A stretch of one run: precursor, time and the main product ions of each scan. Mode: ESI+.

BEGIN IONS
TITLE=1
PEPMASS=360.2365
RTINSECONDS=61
105.0691 8
106.0696 5
112.0200 8
126.0357 5
152.0562 9
226.9514 11
328.2104 5
358.2226 7
360.2366 100
END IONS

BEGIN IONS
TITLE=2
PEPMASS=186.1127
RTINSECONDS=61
106.9798 7
114.9868 7
115.9866 11
116.9098 10
118.9108 8
123.9919 21
124.9913 27
125.9884 15
133.9987 10
134.9191 8
134.9967 8
135.9505 11
136.9204 22
137.9272 15
138.9142 13
138.9369 12
144.9885 24
145.9889 29
146.9870 11
148.9845 9
150.9728 7
151.9078 8
151.9459 15
152.9533 15
153.9592 64
154.9478 12
154.9942 100
155.9552 32
155.9910 54
156.9273 9
156.9915 13
157.9551 8
167.9387 45
168.9440 7
169.9329 19
182.9468 16
END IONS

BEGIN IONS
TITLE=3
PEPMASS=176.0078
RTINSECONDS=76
97.9951 12
101.0048 7
106.9997 36
107.9938 11
108.9962 9
116.0046 100
117.0029 12
118.0022 5
125.0100 25
126.0067 8
137.0010 16
138.0008 4
146.0058 40
147.0046 17
148.0026 5
END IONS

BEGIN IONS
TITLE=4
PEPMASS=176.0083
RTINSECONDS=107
97.9947 12
101.0035 11
106.9983 17
116.0048 100
117.0036 10
120.0032 6
125.0100 26
126.0100 4
134.9518 4
137.0009 30
145.9747 5
146.0058 63
147.0034 8
158.0023 8
END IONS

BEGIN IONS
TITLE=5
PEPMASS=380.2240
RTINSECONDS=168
134.0951 1
135.0822 1
140.0532 1
145.0641 1
145.1012 2
147.1196 1
153.0509 1
182.1025 2
185.1148 100
186.0886 26
186.1179 8
187.0904 3
191.0330 1
215.1391 1
219.0994 8
235.0660 2
236.0617 1
281.1362 1
297.1509 1
319.1818 2
344.2029 3
344.2461 1
360.1967 3
361.1964 1
362.2126 6
363.2185 2
378.2066 2
380.2236 10
END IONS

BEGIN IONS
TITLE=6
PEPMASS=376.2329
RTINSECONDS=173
105.0703 9
119.0877 4
135.1203 5
140.0548 10
145.1024 9
152.0522 8
153.0660 5
154.0742 5
169.0987 5
177.0872 8
179.1037 6
181.0816 4
182.0962 5
183.1016 8
191.9624 8
200.0831 6
205.0929 4
205.1324 7
207.0927 7
213.1228 4
221.1161 5
245.1318 4
255.1060 5
283.1574 8
299.1045 5
342.1874 8
357.1969 4
358.2172 24
359.1903 5
360.1999 9
374.1692 8
374.2129 15
376.2307 100
END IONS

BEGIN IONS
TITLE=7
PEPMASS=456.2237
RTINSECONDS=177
105.0700 11
107.0860 9
121.0897 9
131.0883 6
133.1044 8
134.0954 13
140.0542 6
143.0842 6
145.1040 8
148.1158 8
153.0607 6
153.0798 7
156.0923 9
159.0843 6
166.0677 7
167.0695 10
178.0683 14
180.0827 7
181.0880 8
196.1095 9
218.1103 9
224.1043 5
279.1125 6
358.2234 5
359.2200 9
376.2322 11
392.2620 5
395.2262 10
397.2300 11
408.2233 8
438.2155 11
439.2161 8
454.2191 11
456.2234 100
END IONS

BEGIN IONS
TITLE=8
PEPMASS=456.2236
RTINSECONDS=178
105.0693 10
117.0665 6
121.0633 19
140.0503 6
145.1026 8
152.0499 10
163.0758 6
165.0624 8
169.1035 6
171.0725 6
180.0834 8
203.1418 8
226.1544 7
240.1407 5
261.1095 8
274.1603 6
321.1946 5
342.1358 5
358.2224 8
359.2429 9
376.2322 14
377.0975 7
377.1632 6
378.2213 8
395.2014 7
398.1934 6
436.1855 7
438.2199 7
439.2110 8
441.2596 7
453.2611 10
454.1749 7
454.2216 14
454.2700 6
456.2236 100
END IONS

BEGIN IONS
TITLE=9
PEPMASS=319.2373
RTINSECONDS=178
103.0517 5
105.0696 61
106.0723 8
120.0825 10
151.0750 5
154.1211 8
157.1000 8
162.9728 29
163.0738 7
180.1006 12
180.9836 17
233.1996 37
234.2024 9
240.9862 19
241.1761 6
258.9992 5
303.1579 8
303.1949 7
317.2193 13
319.2373 100
END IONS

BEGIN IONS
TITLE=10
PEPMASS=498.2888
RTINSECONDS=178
105.0730 5
107.0889 7
117.0690 6
133.1025 8
140.0541 8
145.0995 11
147.0836 8
152.0496 5
159.1129 6
187.1144 5
220.1132 5
239.1445 13
273.1022 7
292.1741 7
302.1920 25
303.1563 6
303.1968 5
304.1858 4
320.2043 8
321.2164 5
334.2189 36
335.2207 7
339.1200 5
351.9202 6
352.2305 100
353.2329 27
354.2242 9
441.2292 4
496.2437 6
498.2870 97
END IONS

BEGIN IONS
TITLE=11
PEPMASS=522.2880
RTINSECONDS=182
91.0534 1
97.0101 2
105.0689 3
115.0522 2
117.0693 1
119.0838 2
123.0237 2
128.0614 1
129.0691 1
131.0850 2
132.0834 2
140.0516 2
143.0860 3
145.1002 2
146.0991 1
152.0521 2
155.0852 1
157.1013 1
161.0382 1
166.0672 3
180.0838 1
183.1141 1
204.0837 1
274.1641 2
326.1939 2
328.2060 1
346.2210 8
347.2194 2
358.2211 100
359.2230 24
360.2266 8
361.2324 2
378.2087 1
504.2737 1
519.2930 1
522.2880 28
END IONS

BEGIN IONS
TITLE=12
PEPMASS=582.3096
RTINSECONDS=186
99.0431 5
111.0463 5
116.0647 6
129.0670 7
140.0549 11
152.0515 5
166.0680 11
187.0735 5
194.1012 6
197.1357 10
224.1093 25
237.1094 5
264.1348 5
313.1871 6
340.1338 6
400.2290 6
418.2441 5
436.2525 62
437.2562 21
504.2667 6
579.2801 6
580.3524 10
582.3088 100
END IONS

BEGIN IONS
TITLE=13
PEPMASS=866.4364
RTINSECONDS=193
107.0734 2
120.0808 5
121.0886 2
142.0670 1
142.0850 2
145.0886 2
166.0863 2
170.0830 6
172.1102 2
174.1258 7
175.1303 3
188.0889 3
190.1228 23
191.1238 4
192.1400 4
204.0839 3
222.0918 5
230.1534 2
240.1053 100
241.1085 18
242.1024 6
245.1543 2
258.1512 3
275.1754 4
281.1491 2
353.1695 16
354.1757 4
409.1896 2
472.2366 2
480.2665 2
599.3376 2
609.3224 2
627.3399 12
628.3371 3
709.3064 2
866.4370 23
END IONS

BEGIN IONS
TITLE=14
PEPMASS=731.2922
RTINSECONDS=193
149.0936 9
189.1281 6
223.1307 6
328.1916 8
349.1741 29
375.2099 6
376.2159 5
387.1880 9
430.2039 7
476.2687 21
477.2699 10
484.2481 10
494.2245 9
502.2486 9
621.3260 13
622.3325 7
623.3410 44
624.3403 16
625.3542 14
649.3174 17
650.3257 10
728.3970 9
731.2938 100
END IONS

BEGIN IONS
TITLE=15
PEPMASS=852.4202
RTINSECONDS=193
111.0798 9
120.0826 9
142.0854 10
152.0693 6
160.1106 13
170.0803 15
174.0894 5
174.1263 8
176.1092 36
177.1118 14
178.1178 8
183.1004 4
188.0901 7
208.0786 6
226.0897 100
227.0936 24
228.0850 5
230.1528 11
258.1476 10
275.1743 10
284.1549 6
344.1930 6
353.1713 73
354.1754 15
355.1719 5
409.1932 7
432.2287 4
463.2441 6
480.2693 12
500.2380 8
579.2031 7
599.3375 11
627.3392 40
628.3381 17
659.3070 5
852.4214 52
END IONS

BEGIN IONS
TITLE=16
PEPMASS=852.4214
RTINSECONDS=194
111.0793 4
120.0799 8
142.0858 8
145.0859 3
152.0694 4
160.1127 12
170.0808 4
174.1293 4
176.1075 35
177.1080 5
178.1206 4
183.1011 3
189.0995 3
208.0761 5
219.1492 4
226.0898 100
227.0932 19
228.0880 3
230.1522 7
258.1486 4
275.1742 13
276.1787 5
281.1485 3
284.1506 6
344.1927 2
353.1711 58
354.1713 16
355.1769 3
463.2428 3
480.2695 6
481.2725 5
599.3433 7
627.3369 44
628.3409 15
629.3411 4
852.4178 43
END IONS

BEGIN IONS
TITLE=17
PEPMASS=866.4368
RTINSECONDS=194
120.0814 4
134.0952 2
142.0863 3
143.0873 2
148.1186 2
170.0827 3
174.1284 5
183.1029 2
190.1228 43
191.1262 6
192.1352 4
204.0842 2
230.1521 3
231.1544 2
240.1051 100
241.1068 18
242.1046 7
258.1517 2
275.1749 8
281.1465 2
284.1472 2
315.1932 2
325.1630 2
353.1717 22
354.1728 5
355.1801 3
409.1936 2
440.2495 2
480.2716 2
529.3463 3
599.3315 4
600.3354 2
627.3364 11
628.3407 5
747.2599 2
866.4385 39
END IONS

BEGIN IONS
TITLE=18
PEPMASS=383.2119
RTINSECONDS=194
105.0696 35
106.0742 3
163.0552 3
185.1130 4
203.1048 6
252.1387 6
261.1452 5
267.1507 3
279.1508 22
280.1524 5
305.1376 10
307.1430 5
381.1964 3
381.2303 4
383.2120 100
END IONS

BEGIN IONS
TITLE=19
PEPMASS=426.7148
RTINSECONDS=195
103.0545 5
106.0635 5
111.0817 5
119.0854 4
120.0794 19
142.0857 19
144.0771 4
154.0648 4
158.0951 4
159.1053 5
160.1118 13
166.0857 5
169.0967 4
170.0833 5
176.1071 31
177.1070 5
178.1171 4
188.0924 7
194.0652 4
208.0756 6
210.0732 4
215.1490 4
226.0893 100
227.0922 15
227.1229 4
228.0828 6
275.1715 5
304.1709 4
337.1834 4
353.1695 23
354.1766 7
377.1589 5
406.2060 6
408.2167 4
424.2210 4
426.7143 6
END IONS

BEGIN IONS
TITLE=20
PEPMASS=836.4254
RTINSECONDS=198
130.0666 5
131.0728 9
134.1030 2
142.0846 4
145.0876 3
146.0978 2
158.0978 2
160.1124 100
161.1146 8
170.0805 4
174.1257 4
188.0910 6
208.0782 4
210.0941 8
275.1745 5
276.1745 4
284.1471 3
299.1156 3
353.1700 14
354.1812 5
385.1412 3
471.1954 4
473.2268 2
474.2480 2
480.2698 2
544.2625 2
603.2764 2
627.3405 13
629.3757 3
659.3097 7
660.3072 6
818.4093 2
834.4103 5
836.4233 20
END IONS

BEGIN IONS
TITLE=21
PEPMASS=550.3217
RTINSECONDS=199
91.0534 2
97.0121 2
99.0439 1
105.0688 3
117.0695 3
119.0871 3
129.0700 3
131.0862 4
133.1013 3
140.0533 4
143.0854 3
145.1006 4
152.0531 3
155.0829 1
157.1009 2
166.0690 2
171.1170 3
173.1316 2
178.0690 3
180.0855 2
181.0934 3
183.1174 2
192.0835 2
206.0992 2
224.1098 10
225.1126 2
286.1649 2
354.2256 7
355.2267 2
386.2518 30
387.2574 8
388.2520 3
404.2632 100
405.2658 26
406.2625 7
550.3212 87
END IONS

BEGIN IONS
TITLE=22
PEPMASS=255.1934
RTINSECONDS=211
134.9544 8
134.9785 12
152.0492 8
153.0228 5
153.0598 8
172.0956 11
175.0877 10
178.9442 13
184.0920 15
193.0988 12
211.1415 5
214.0977 24
215.0986 9
220.0797 14
238.0907 21
255.1921 100
END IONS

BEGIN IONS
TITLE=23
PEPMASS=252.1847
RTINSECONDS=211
134.9776 27
155.0799 16
172.0920 20
172.1686 20
173.1041 16
175.0906 10
179.1781 12
184.0942 45
185.0902 12
193.1008 44
194.0967 11
214.0972 100
215.0944 29
223.0996 28
227.1299 21
236.0766 16
245.1433 18
250.1251 28
252.1843 65
END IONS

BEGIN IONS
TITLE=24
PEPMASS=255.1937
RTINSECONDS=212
134.9542 10
134.9782 14
152.0517 12
153.0624 5
172.0936 22
172.1250 9
184.0979 13
193.1001 34
194.0964 9
208.0770 7
214.0957 11
220.0756 6
227.1345 7
236.0730 12
237.0810 6
237.1915 6
237.2163 6
238.0858 22
255.1936 100
END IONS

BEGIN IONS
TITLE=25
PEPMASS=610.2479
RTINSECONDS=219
120.0854 7
185.0357 8
230.1886 5
231.1276 5
330.2441 28
331.2404 13
498.2816 21
499.2821 12
579.3144 11
580.3138 5
610.2481 100
END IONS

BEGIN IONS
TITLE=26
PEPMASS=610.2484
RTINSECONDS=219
171.1266 4
248.2013 7
312.2321 19
330.2421 36
331.2460 8
476.3005 6
477.3067 4
498.2831 35
499.2892 8
579.3149 17
580.3168 5
610.2491 100
END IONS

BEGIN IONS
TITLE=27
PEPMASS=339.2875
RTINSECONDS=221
145.0989 6
173.1367 4
263.1566 5
337.1085 13
339.2868 100
END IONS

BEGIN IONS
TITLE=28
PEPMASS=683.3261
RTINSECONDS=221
149.0986 6
255.0770 4
323.1355 6
337.1738 5
339.2844 4
387.1911 14
468.2455 5
484.2419 25
485.2480 11
486.2544 4
540.2629 4
551.2463 7
637.3170 16
639.3152 4
665.3195 12
666.3155 6
681.3206 5
681.3536 6
683.3262 100
END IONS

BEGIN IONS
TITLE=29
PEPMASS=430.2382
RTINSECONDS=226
105.0700 5
135.0800 11
149.0833 4
154.0781 5
167.0555 4
168.1009 7
174.0858 7
188.1067 7
209.1147 9
265.1760 4
268.1654 4
355.1919 5
366.2385 14
367.2422 4
430.2383 100
END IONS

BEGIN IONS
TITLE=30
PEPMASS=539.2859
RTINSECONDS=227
130.0743 8
133.0992 5
144.0789 7
152.0518 9
154.0624 6
178.0680 45
179.0714 18
192.0842 18
216.0870 7
218.1003 12
220.0754 10
324.1785 8
342.1872 13
343.1881 8
356.2064 5
357.2030 6
374.2143 100
374.3000 5
375.2178 38
376.2087 18
377.2245 8
392.2242 6
394.2290 5
521.2985 7
536.1108 22
537.1138 6
END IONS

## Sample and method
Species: Cyanobacteria
Instrument: maXis
Study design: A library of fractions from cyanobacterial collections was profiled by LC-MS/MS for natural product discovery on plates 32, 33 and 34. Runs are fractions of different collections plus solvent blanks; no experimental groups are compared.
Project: Cyanobacteria Plate 32 33 34
Tags: cyanobacterial extracts
